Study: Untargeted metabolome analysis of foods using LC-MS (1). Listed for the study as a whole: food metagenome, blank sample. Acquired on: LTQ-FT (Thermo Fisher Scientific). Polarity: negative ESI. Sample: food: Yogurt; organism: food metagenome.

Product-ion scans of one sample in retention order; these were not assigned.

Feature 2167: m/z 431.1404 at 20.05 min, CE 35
142.9386 3
161.0415 100
161.9458 26
178.9253 21
179.8864 7
264.0123 8
282.0950 4
311.9228 2
333.0602 4
341.0313 24
342.0408 25
372.2180 8
373.0570 2
387.9895 4

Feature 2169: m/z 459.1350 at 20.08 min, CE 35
203.1662 33
217.2222 20
300.9625 12
356.1453 9
360.0096 36
370.0578 21
384.2182 37
441.7896 100

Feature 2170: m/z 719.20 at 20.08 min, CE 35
292.0328 21
333.2966 11
376.2938 21
377.2820 100
524.2240 55
572.4586 19
589.8051 36
601.2596 15
634.2630 14
657.7090 18

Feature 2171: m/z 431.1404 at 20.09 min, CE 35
143.0418 4
144.0437 2
160.9757 100
161.9550 23
179.0176 36
179.9733 6
280.8068 9
300.8277 2
322.9928 4
341.0049 52
342.0402 19
371.9663 5
386.3400 2
414.3041 6

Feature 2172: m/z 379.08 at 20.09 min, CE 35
132.9924 3
142.9101 5
161.0709 100
162.0269 5
179.0213 38
221.0974 2
262.0503 2
262.9857 7
264.0104 2
280.0415 3
289.0472 4
293.1445 2
334.7851 3
340.8797 4

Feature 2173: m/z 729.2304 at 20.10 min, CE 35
367.1428 19
384.0999 26
384.8986 8
386.0084 14
436.2859 16
513.3741 33
519.3856 8
583.3466 5
611.1269 11
668.9742 11
681.1855 13
693.5981 5
699.3560 31
711.4208 100

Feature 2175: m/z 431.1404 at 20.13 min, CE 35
142.8337 2
160.9838 100
161.9675 28
179.0240 25
179.9137 8
281.0603 4
302.2155 2
340.3198 5
340.9921 27
342.0242 19
371.9669 3

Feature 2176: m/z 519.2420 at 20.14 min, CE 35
319.2670 3
354.2357 3
384.3315 10
402.3736 3
414.1708 20
432.3608 29
459.3682 14
471.3624 11
489.2953 100
501.3299 24

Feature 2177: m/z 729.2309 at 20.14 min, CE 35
367.1989 28
384.2455 16
385.2953 24
386.2159 59
446.0928 17
447.1870 14
499.2918 9
640.0057 25
681.9078 32
693.2164 8
699.1461 70
699.7601 13
708.2899 30
711.2910 100

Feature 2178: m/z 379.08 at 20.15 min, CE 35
143.0357 9
161.0185 100
162.0034 5
178.9925 39
180.0436 8
263.0660 6
281.3425 2
341.1846 8

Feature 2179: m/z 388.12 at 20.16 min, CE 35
127.9515 2
160.9701 29
161.9454 20
179.1121 5
180.1408 2
226.0523 4
240.9278 6
289.9988 5
324.2213 4
326.8264 2
341.3448 7
342.0022 100

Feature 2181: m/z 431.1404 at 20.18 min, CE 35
143.0303 3
160.9357 100
178.9809 31
262.8995 5
280.8295 4
340.9762 30

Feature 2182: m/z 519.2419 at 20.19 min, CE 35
256.0860 4
354.2108 3
384.3019 10
397.3052 2
402.3322 5
414.2676 14
415.3891 4
432.3330 28
459.3752 15
471.2552 10
489.2937 100
501.3235 19

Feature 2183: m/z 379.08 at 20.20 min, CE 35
142.9533 8
160.9908 100
162.0396 3
162.9403 2
178.9690 27
179.9733 6
262.3312 4
263.0565 3
281.9614 5
311.0251 2
341.0404 5
342.9122 3

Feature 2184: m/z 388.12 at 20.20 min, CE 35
128.0058 3
161.0783 63
162.0276 33
178.9661 4
214.1787 3
238.1318 6
259.1255 10
263.8907 4
281.9980 6
298.0436 3
340.9227 10
341.9733 100
369.3333 7
370.3457 8

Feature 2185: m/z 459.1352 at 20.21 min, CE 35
160.9583 25
179.1588 11
275.1438 32
295.2392 40
340.8867 16
354.7457 15
364.2890 13
365.0462 82
377.0150 100
400.9614 75
415.1586 34
429.1305 24
430.3033 27
443.0926 63

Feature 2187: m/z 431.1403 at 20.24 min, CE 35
142.8867 4
161.0470 100
179.0179 30
262.7577 7
280.9030 5
323.2092 3
341.1064 27

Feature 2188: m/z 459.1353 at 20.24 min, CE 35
179.0628 24
180.0375 9
295.0764 24
300.1306 20
341.2613 30
343.2024 25
365.2783 100
367.1325 13
368.9712 20
411.1206 35
411.8899 13
439.9098 15
441.4258 38

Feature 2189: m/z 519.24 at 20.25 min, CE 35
256.0752 4
319.2399 3
384.2784 14
397.2238 3
402.2998 5
414.3070 8
432.2684 29
441.4047 2
459.2798 15
471.2787 8
489.2957 100
501.3615 20

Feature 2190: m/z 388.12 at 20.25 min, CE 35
143.9414 5
161.0154 47
162.0540 26
178.9553 9
179.8943 7
185.0277 6
241.1493 3
260.2490 4
324.1240 5
328.0377 3
338.3622 2
341.1076 23
342.1232 100
370.3886 4

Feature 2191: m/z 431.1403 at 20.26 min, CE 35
161.0237 100
161.9140 40
162.9450 34
178.9614 40
179.9599 11
181.0147 24
332.9814 8
341.1924 24
342.0038 24
343.0920 24
373.0656 30
402.4134 26
414.1763 15
415.2935 9

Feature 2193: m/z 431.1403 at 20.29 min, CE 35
142.9503 6
161.0263 100
178.9864 32
281.1377 2
341.0892 32

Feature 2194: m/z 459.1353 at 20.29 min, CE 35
143.9316 29
160.9376 42
162.1916 27
174.9120 52
315.2641 15
323.1052 49
367.3128 13
376.2216 36
397.2419 22
412.3723 100
430.8400 7
439.4381 41
441.0973 50

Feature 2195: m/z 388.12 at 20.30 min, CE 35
128.0622 2
160.9730 28
162.0157 36
179.0002 5
179.7934 5
259.3042 4
260.0955 6
281.2704 2
281.8957 3
340.8412 11
342.0228 100
370.0552 2

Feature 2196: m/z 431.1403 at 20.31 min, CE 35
160.9772 100
161.9999 44
163.0715 43
178.9757 20
180.1319 9
181.1469 18
341.1014 7
342.2119 26
343.0838 29
373.0636 28
384.3127 12
389.3542 16
402.2982 32
414.9982 17

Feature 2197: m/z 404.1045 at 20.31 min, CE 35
128.9800 57
152.8953 25
240.9734 35
256.7609 25
259.1751 100
275.1081 22
302.1831 23
315.0568 33
316.1174 81
332.8155 22
346.2427 34
358.1757 50
360.9846 34
386.2919 22

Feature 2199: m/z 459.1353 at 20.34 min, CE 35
160.9179 53
264.0207 79
281.1720 51
305.0362 44
366.2032 62
369.2968 89
384.2425 100
387.7135 95
411.1576 65
413.2405 62
414.2377 44
415.0096 60
429.4433 48
439.3720 38

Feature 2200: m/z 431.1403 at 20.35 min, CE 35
161.0320 100
162.0510 34
163.0247 29
178.9469 24
180.9814 13
340.9591 17
342.0764 25
342.9131 30
372.8081 12
384.2233 52
385.2570 14
402.2715 89
403.3584 31
414.2811 44

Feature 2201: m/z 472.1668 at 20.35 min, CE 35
161.0434 100
179.0135 31
262.8959 9
321.7663 3
341.2105 4
388.0146 3
394.1645 2
412.1018 2
425.8735 30
452.0280 8

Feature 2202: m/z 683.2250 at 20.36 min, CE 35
341.2083 100
623.0791 33
665.3715 52
666.0903 31
673.4806 91

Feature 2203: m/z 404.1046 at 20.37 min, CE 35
145.0715 22
223.0735 11
241.2295 7
257.2343 32
274.3373 18
286.3374 11
289.8350 19
296.1587 14
305.2614 13
306.1045 22
311.9709 14
330.3578 17
385.2467 16
386.2090 100

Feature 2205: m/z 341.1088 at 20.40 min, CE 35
130.9319 6
143.1349 7
146.8342 4
160.9249 100
204.7931 6
221.2395 22
240.9077 16
250.7459 17
272.3300 3
277.0503 6
278.8771 11
281.1014 6
295.1803 10
297.0808 12

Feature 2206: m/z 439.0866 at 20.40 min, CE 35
161.0195 100
179.0408 18
236.0609 18
259.0344 40
260.9547 17
271.0085 25
276.9736 32
319.2055 12
349.3416 26
351.1022 23
379.1751 20
392.3735 15
393.1110 67
420.9751 53

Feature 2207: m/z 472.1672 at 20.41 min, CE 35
161.0367 100
179.0365 36
201.8369 6
263.0725 5
280.2558 6
323.2613 6
327.0756 4
340.7823 10
341.4006 4
365.8686 15
384.4602 5
425.1640 14
425.9814 28
428.0655 10

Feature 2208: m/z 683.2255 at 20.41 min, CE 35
341.3673 41
624.0833 70
653.4287 34
665.6968 100

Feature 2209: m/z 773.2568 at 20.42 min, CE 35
354.3983 2
488.3170 8
674.4210 3
675.4011 3
685.3859 15
691.2699 5
692.4902 8
710.9447 13
713.0362 14
729.4323 100
730.1942 4
743.7088 3
755.4893 20
756.7057 3

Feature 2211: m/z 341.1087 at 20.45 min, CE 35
100.9151 5
143.1504 8
161.0011 100
179.1065 58
213.0349 8
221.1163 6
239.2292 7
250.9619 13
273.0910 7
281.1347 11
295.0156 6
297.1925 14
323.0872 21
326.1453 6

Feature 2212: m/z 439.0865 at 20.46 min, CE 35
161.0979 100
178.8805 41
214.9536 11
258.8784 10
271.2823 19
277.0345 15
311.0846 28
323.3205 20
331.0421 16
341.1516 14
379.1862 85
392.3759 47
393.0543 30
420.9319 18

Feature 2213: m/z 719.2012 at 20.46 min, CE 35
375.1900 93
376.9276 53
461.8781 63
473.1125 51
539.2311 100
544.9562 41
572.9973 66
675.4860 81
700.4086 79
701.7479 35

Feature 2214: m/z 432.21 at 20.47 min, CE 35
144.9429 6
160.9592 74
162.0548 28
178.9265 16
180.0270 8
232.1519 5
256.0881 18
268.1547 5
340.9750 14
342.0624 16
372.2590 5
384.2074 33
402.2643 100
414.2819 52

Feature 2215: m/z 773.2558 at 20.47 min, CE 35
356.4171 6
402.4703 11
429.9648 6
518.4423 7
582.0735 10
610.4683 5
667.4680 6
685.1230 26
685.7943 5
699.1805 5
711.3299 14
729.4874 100
743.4525 11
755.4122 25

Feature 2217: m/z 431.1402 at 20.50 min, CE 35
142.9979 4
160.9662 100
162.0603 7
178.9485 25
184.0523 4
256.1528 9
280.8893 6
341.0249 36
341.9835 7
354.2382 4
372.3961 4
384.2563 31
402.2497 87
414.3235 43

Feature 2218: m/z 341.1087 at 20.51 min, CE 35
100.9269 8
118.9710 15
160.9121 100
170.8869 9
183.2275 7
221.1977 9
225.2530 5
237.1009 6
241.0963 24
243.1610 5
257.1603 6
261.2232 5
299.1907 35
323.2461 52

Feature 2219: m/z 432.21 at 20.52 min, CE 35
145.0397 6
161.0287 48
162.0394 18
178.9082 12
180.0791 5
214.0747 4
256.1361 11
340.9384 11
342.0339 11
354.2675 5
372.2464 4
384.2155 36
402.2780 100
414.3072 40

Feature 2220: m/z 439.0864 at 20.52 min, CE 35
142.9419 11
259.0439 13
270.0842 23
276.9673 11
279.0992 15
330.2118 14
331.1172 12
348.0245 19
349.1266 21
379.1949 100
392.9563 15
395.2148 30
409.2923 11
421.2215 49

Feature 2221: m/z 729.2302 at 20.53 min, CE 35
258.9733 12
386.2968 47
491.2707 19
594.6506 77
599.3785 9
638.4102 20
639.1220 27
698.4752 84
706.9235 100
710.4468 27

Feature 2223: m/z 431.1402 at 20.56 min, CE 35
145.0478 4
160.9759 56
162.0514 8
178.9435 16
180.0832 4
256.0811 9
268.1629 4
340.9908 21
342.0388 4
354.3344 4
372.1769 3
384.3120 30
402.2676 100
414.2276 41

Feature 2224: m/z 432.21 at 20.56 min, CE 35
145.0634 4
160.9584 36
161.9669 12
178.9314 10
180.0536 3
184.0622 6
232.1715 3
256.1567 9
340.9782 8
342.0647 7
354.2867 4
384.3219 33
402.3715 100
414.2260 44

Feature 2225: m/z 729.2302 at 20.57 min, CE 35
387.2667 13
608.0632 77
614.6351 30
630.5107 100
631.2881 37
684.3832 17
710.4242 79
711.2165 19

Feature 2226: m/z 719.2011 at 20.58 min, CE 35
377.4389 17
629.8298 100
658.2241 69
659.1236 71
669.9771 82
674.3391 71
699.1211 68

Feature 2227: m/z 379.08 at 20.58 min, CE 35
113.0631 4
118.9846 6
143.0068 6
160.9714 100
162.0036 7
162.9773 8
178.9932 48
180.1412 8
181.2136 4
206.1036 3
220.9515 4
252.9855 2
280.8484 6
340.9641 12

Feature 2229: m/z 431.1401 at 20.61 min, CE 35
145.1295 4
161.0612 60
161.9815 8
178.9774 16
184.0280 4
256.1235 11
268.2218 4
280.8276 4
340.9396 21
342.0304 5
354.3108 4
384.3316 35
402.3410 100
414.2437 41

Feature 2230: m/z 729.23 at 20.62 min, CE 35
384.6968 78
456.3128 67
693.3130 37
709.7214 88
710.5096 100
711.5089 77

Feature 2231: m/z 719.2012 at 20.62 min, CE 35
376.0721 28
441.8958 20
462.1675 60
524.6209 30
598.8693 65
620.4282 100
621.1029 58
628.7742 47
631.1250 55
659.3653 50
688.2443 35

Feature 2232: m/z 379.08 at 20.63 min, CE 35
118.9117 4
142.9819 6
161.0110 100
161.9773 12
163.1509 4
179.0120 42
179.8223 4
262.9473 9
265.1585 3
340.9897 10

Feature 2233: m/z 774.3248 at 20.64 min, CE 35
392.1501 7
426.1703 9
432.0574 18
564.6882 14
685.4877 9
709.4321 18
710.5695 13
719.8801 10
729.4709 100
730.6046 28
731.4976 7
736.2783 7
755.5529 27
756.9339 8

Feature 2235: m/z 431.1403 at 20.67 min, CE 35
142.9608 3
160.9565 100
179.0049 29
262.9692 5
322.9907 2
341.0385 28

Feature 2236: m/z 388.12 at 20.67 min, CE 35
161.0185 59
162.0506 35
178.9925 3
180.0799 6
259.2951 5
269.9664 6
312.2037 4
328.3320 4
341.3253 41
342.0439 100
345.1798 5
370.1442 6

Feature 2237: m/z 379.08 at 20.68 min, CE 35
118.8624 2
161.0441 100
162.1196 7
178.9962 34
217.0724 2
263.0338 13
323.3999 4
340.9466 9
343.3683 4

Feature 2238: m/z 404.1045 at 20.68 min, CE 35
147.0609 79
167.0474 27
200.1116 83
227.1669 43
288.3000 40
295.8715 24
299.3143 31
305.8981 37
323.9882 48
336.3678 100
344.0654 33
374.1389 98
385.7589 46
395.2567 78

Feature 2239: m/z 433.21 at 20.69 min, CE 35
145.0371 8
161.0195 8
184.0479 5
232.0579 3
255.9894 8
342.8974 4
354.2478 4
373.3378 3
384.3236 37
385.2450 13
402.2733 100
403.3143 41
414.2240 54
415.2497 19

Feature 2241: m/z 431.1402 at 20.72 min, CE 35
142.9552 4
161.0396 100
179.0293 32
262.8960 6
280.9706 4
323.0878 4
341.0067 31

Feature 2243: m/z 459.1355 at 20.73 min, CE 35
174.9401 36
245.1845 17
361.2813 76
366.0996 38
368.4153 14
369.1998 100
370.7290 27
380.2277 48
384.4723 18
411.1740 21
413.1488 81
414.4541 14
415.8289 45
439.2450 21

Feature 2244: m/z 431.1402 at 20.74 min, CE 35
145.0574 5
161.0374 8
161.9857 5
184.0797 4
232.0851 5
256.0060 10
354.3846 5
372.9746 4
384.2296 37
385.3145 8
402.2489 100
403.3755 25
414.2791 57
415.3246 11

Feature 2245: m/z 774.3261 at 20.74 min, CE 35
432.0958 4
470.4498 5
676.3941 7
684.0970 2
686.4871 4
699.4605 4
709.3295 15
711.4777 3
712.4460 7
729.5153 100
730.5058 37
744.3141 3
755.5195 10
756.4119 11

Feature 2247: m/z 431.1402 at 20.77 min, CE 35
143.0224 3
160.9212 100
178.9105 28
262.7585 6
280.8309 6
323.0602 2
340.9391 27

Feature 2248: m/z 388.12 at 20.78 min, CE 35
161.0225 90
162.0304 50
178.9659 4
179.9508 9
223.2726 6
226.0980 2
241.2779 3
260.3216 4
304.0836 8
328.2097 3
342.1658 100
370.0269 8

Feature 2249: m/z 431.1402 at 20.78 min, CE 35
145.0411 6
160.9497 17
163.0472 6
184.0799 6
214.1663 5
256.1609 12
257.2520 5
268.1752 6
384.3185 36
385.2313 9
402.2886 100
403.3746 31
414.2195 61
415.2025 15

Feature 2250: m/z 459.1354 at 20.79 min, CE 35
347.1603 18
349.3845 8
361.2947 100
369.1916 16
370.9230 13
396.2225 23
412.1717 5
415.8788 34
418.4629 64
440.8655 21
441.9340 16

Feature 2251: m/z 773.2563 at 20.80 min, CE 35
284.1495 3
366.2881 4
545.2194 4
551.1194 5
582.4023 4
607.1641 3
672.6842 3
682.4677 3
685.5095 4
711.7165 12
725.6534 6
729.4250 100
743.2675 6
755.5521 19

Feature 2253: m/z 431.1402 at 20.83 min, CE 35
160.9722 15
162.1241 4
163.0079 8
214.0484 5
232.1026 6
256.1783 8
268.0975 6
342.0563 5
384.2603 34
385.3415 7
402.3069 100
403.2588 26
414.2267 59
415.2291 13

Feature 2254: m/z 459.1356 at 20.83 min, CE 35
160.9246 31
205.0414 13
365.1774 80
371.2335 31
372.1580 100
375.2143 32
383.3773 49
388.1896 15
398.9789 11
411.1597 17
412.3393 40
413.2669 14
414.9851 30
440.1253 95

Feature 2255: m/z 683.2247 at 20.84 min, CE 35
341.0665 100
585.2050 24
644.7256 25
647.1518 61
665.1526 21

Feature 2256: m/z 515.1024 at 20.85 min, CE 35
170.8182 20
173.0166 83
277.1680 12
289.0065 12
307.0706 11
348.7465 10
395.2006 20
408.9401 32
424.8026 20
425.5191 9
426.9258 5
454.1095 9
469.0423 100
497.3126 5

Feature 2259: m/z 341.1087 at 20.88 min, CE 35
146.1241 7
160.9836 100
178.8961 25
203.2440 8
220.7927 10
239.0699 5
251.2071 45
256.8747 8
260.7882 8
269.2362 5
297.2577 13
299.1429 6
304.9147 10
323.0549 37

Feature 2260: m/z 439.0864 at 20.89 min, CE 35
160.9185 21
178.8719 16
228.0547 14
270.1003 31
319.1721 25
349.0294 66
351.3340 13
378.3393 44
395.1547 31
396.3188 100
397.4312 54
402.8858 26
421.3459 56
422.4649 20

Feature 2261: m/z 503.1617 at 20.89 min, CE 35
160.0772 8
161.0532 100
178.8648 18
341.2523 57
370.3760 20
403.1799 8
413.4247 13
439.0887 8
443.2007 21
457.1315 62
457.9958 12
473.4776 12
484.1280 75
485.2829 24

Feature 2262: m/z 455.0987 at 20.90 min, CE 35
157.9846 5
172.9845 100
215.2563 2
244.9756 5
293.2020 6
304.9908 7
335.1888 5
347.3116 5
349.0007 5
354.6994 3
365.0807 73
395.1239 54
408.4338 3
409.1183 2

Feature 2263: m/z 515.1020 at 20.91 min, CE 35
172.9487 57
203.1949 3
348.2090 2
349.1494 11
353.9180 4
368.0117 10
379.1014 5
425.0657 15
431.3516 10
454.8934 10
469.0460 100
471.4183 5
495.2851 5

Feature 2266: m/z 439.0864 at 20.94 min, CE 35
130.9138 15
143.0213 21
160.9965 22
173.0493 53
270.2369 24
332.9210 17
349.2396 56
378.2680 19
392.9946 19
396.2693 73
397.4155 21
403.1507 16
420.0404 30
421.1720 100

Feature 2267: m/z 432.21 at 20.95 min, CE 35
160.9598 72
162.0360 50
179.0420 23
180.0401 15
256.1232 7
281.8376 8
341.2072 12
342.1011 28
354.2347 5
373.1443 6
384.2436 26
396.2236 5
402.3540 100
414.3379 27

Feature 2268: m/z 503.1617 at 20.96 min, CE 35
159.0845 9
160.0454 29
161.0350 100
250.9423 14
394.1860 7
402.3432 8
425.2887 19
428.8155 17
444.8709 11
457.1215 40
460.2380 20
484.5888 71
485.3126 16
493.9711 27

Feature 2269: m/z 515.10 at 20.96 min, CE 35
173.0031 67
214.9750 8
229.0904 7
288.9013 31
386.3516 7
391.0119 5
408.2483 7
408.9862 23
425.2252 13
431.2720 8
455.0251 9
468.9434 100
505.8563 11
506.6816 7

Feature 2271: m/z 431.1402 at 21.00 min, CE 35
160.9602 100
162.0741 18
179.0183 20
180.0440 8
255.9943 4
262.8651 5
263.7121 4
280.7708 4
340.9809 39
342.0121 14
371.8768 3
384.1739 11
402.2338 36
414.3179 20

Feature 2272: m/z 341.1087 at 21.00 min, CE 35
143.1266 21
160.9985 100
173.0034 5
179.0756 60
203.2596 14
221.0885 23
228.9294 14
241.0283 11
269.0897 33
293.1416 5
295.1350 31
297.2748 19
313.1790 4
322.9275 11

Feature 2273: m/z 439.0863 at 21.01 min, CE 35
161.1228 92
178.1176 23
240.1632 18
264.0303 35
266.1642 33
270.1550 63
314.9857 23
319.2057 16
348.1655 34
348.9869 97
353.0786 13
378.1115 42
379.2984 37
396.3567 100

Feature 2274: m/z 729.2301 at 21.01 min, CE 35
238.0547 29
423.2993 8
485.3757 11
519.1764 4
550.7531 12
552.3194 4
579.4240 24
613.4613 5
614.4736 99
629.7504 22
640.9742 4
685.4432 18
709.9418 7
711.2845 100

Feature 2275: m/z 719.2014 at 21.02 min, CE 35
376.9310 15
560.4467 18
569.1554 55
572.6813 17
620.2842 20
629.4670 14
675.6682 100
688.3889 15
700.4316 38

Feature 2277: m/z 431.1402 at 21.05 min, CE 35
160.9891 100
162.0323 43
178.8757 22
180.0485 14
255.9775 4
262.9384 6
263.8960 6
340.9630 24
342.0270 17
372.1253 5
384.1881 20
396.3136 5
402.3643 41
414.2410 9

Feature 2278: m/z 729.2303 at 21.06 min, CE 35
255.7375 5
467.3837 3
485.4277 16
557.5380 16
568.2653 3
596.3467 8
606.8321 12
614.2557 100
630.6273 3
640.8605 10
667.3109 6
711.2562 57

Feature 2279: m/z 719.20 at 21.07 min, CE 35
330.9831 29
377.2473 84
479.3712 100
527.7265 76
532.1369 100
